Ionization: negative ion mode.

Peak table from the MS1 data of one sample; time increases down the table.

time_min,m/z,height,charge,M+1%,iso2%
4.52,170.832,1.9e1,-,-,-
4.52,172.831,1.7e1,-,-,-
4.52,543.062,7.0e1,-,-,-
4.52,152.890,2.7e1,-,-,-
4.52,491.032,2.2e1,-,-,-
4.53,466.063,5.3e1,-,-,-
4.53,385.143,4.6e1,-,-,-
4.53,311.931,1.5e1,-,-,-
4.53,174.835,7.1e0,-,-,-
4.54,146.042,1.4e1,-,-,-
4.55,571.204,1.7e1,-,-,-
4.57,512.048,7.1e1,-,-,-
4.58,931.248,4.8e1,-,-,-
4.58,372.045,2.1e1,-,-,-
4.59,402.089,1.5e1,-,-,-
4.60,613.121,5.5e1,-,-,-
4.60,372.040,2.6e1,-,-,-
4.61,603.601,3.8e1,2,63,-
4.61,432.096,1.8e1,-,-,-
4.61,647.121,1.8e1,-,-,-
4.62,640.149,7.1e1,-,-,-
4.62,645.141,5.7e1,-,-,-
4.62,116.926,5.3e1,-,-,-
4.62,661.156,1.6e1,-,-,-
4.63,116.928,4.6e1,-,-,-
4.63,990.350,4.8e1,-,-,-
4.63,861.293,3.2e1,-,-,-
4.63,989.347,1.4e1,-,-,-
4.63,699.252,1.1e1,-,-,-
4.63,146.935,7.1e0,-,-,-
4.64,991.355,7.1e1,-,-,-
4.64,977.345,4.5e1,-,-,-
4.64,1007.359,3.6e1,1,61,-
4.64,748.022,1.1e1,-,-,-
4.65,1028.284,1.9e1,-,-,-
4.65,973.359,1.9e1,-,-,-
4.65,1027.272,1.1e1,-,-,-
4.65,164.069,1.1e1,-,-,-
4.66,530.034,1.3e1,-,-,-
4.67,618.099,4.4e1,-,-,-
4.68,593.183,1.7e1,-,-,-
4.68,223.063,1.5e1,-,-,-
4.68,608.177,3.7e1,-,-,-
4.68,621.128,3.2e1,-,-,-
4.68,759.228,1.8e1,-,-,-
4.69,360.151,4.2e1,-,-,-
4.69,446.042,2.9e1,-,-,-
4.69,183.014,1.9e1,-,-,-
4.69,921.278,1.4e1,-,-,-
4.69,623.139,1.3e1,-,-,-
4.70,419.127,5.1e1,-,-,-
4.70,447.049,2.9e1,-,-,-
4.70,636.264,1.6e1,-,-,-
4.71,834.193,1.4e1,-,-,-
4.71,417.123,1.0e1,-,-,-
4.72,399.160,2.6e1,-,-,-
4.72,134.983,7.5e0,-,-,-
4.72,464.073,7.1e0,-,-,-
4.73,454.013,4.3e1,-,-,-
4.73,1003.337,1.5e1,-,-,-
4.74,778.249,1.0e1,-,-,-
4.74,925.310,6.6e0,-,-,-
4.74,293.069,1.5e1,-,-,-
4.75,555.219,4.8e1,1,46,-
4.75,372.040,2.0e1,-,-,-
4.75,398.154,1.6e1,-,-,-
4.75,101.020,1.1e1,-,-,-
4.75,168.839,9.9e0,-,-,-
4.77,100.929,8.1e0,-,-,-
4.77,914.283,8.1e0,-,-,-
4.78,536.179,1.4e1,-,-,-
4.78,492.078,9.8e0,-,-,-
4.78,805.250,8.1e0,-,-,-
4.79,359.143,4.5e1,-,-,-
4.79,632.079,3.9e1,-,-,-
4.79,909.332,9.1e0,-,-,-
4.79,371.110,6.7e1,-,-,-
4.79,102.951,1.3e1,-,-,-
4.79,589.078,8.1e0,-,-,-
4.79,229.012,7.1e0,-,-,-
4.80,577.158,3.9e1,-,-,-
4.80,223.091,3.7e1,-,-,-
4.80,595.197,2.5e1,-,-,-
4.80,132.867,8.6e0,-,-,-
4.81,585.193,6.3e1,-,-,-
4.81,604.048,5.6e1,-,-,-
4.81,591.169,3.2e1,-,-,-
4.82,606.056,1.4e1,-,-,-
4.83,913.340,2.9e1,-,-,-
4.83,586.188,2.4e1,-,-,-
4.83,183.011,1.5e1,-,-,-
4.83,759.236,1.2e1,-,-,-
4.83,762.250,1.0e1,-,-,-
4.84,650.171,6.3e1,-,-,-
4.84,183.014,1.7e1,-,-,-
4.84,703.112,1.4e1,-,-,-
4.84,779.257,7.1e0,-,-,-
4.84,674.083,6.1e0,-,-,-
4.85,415.193,4.4e1,-,-,-
4.85,447.046,2.0e1,-,-,-
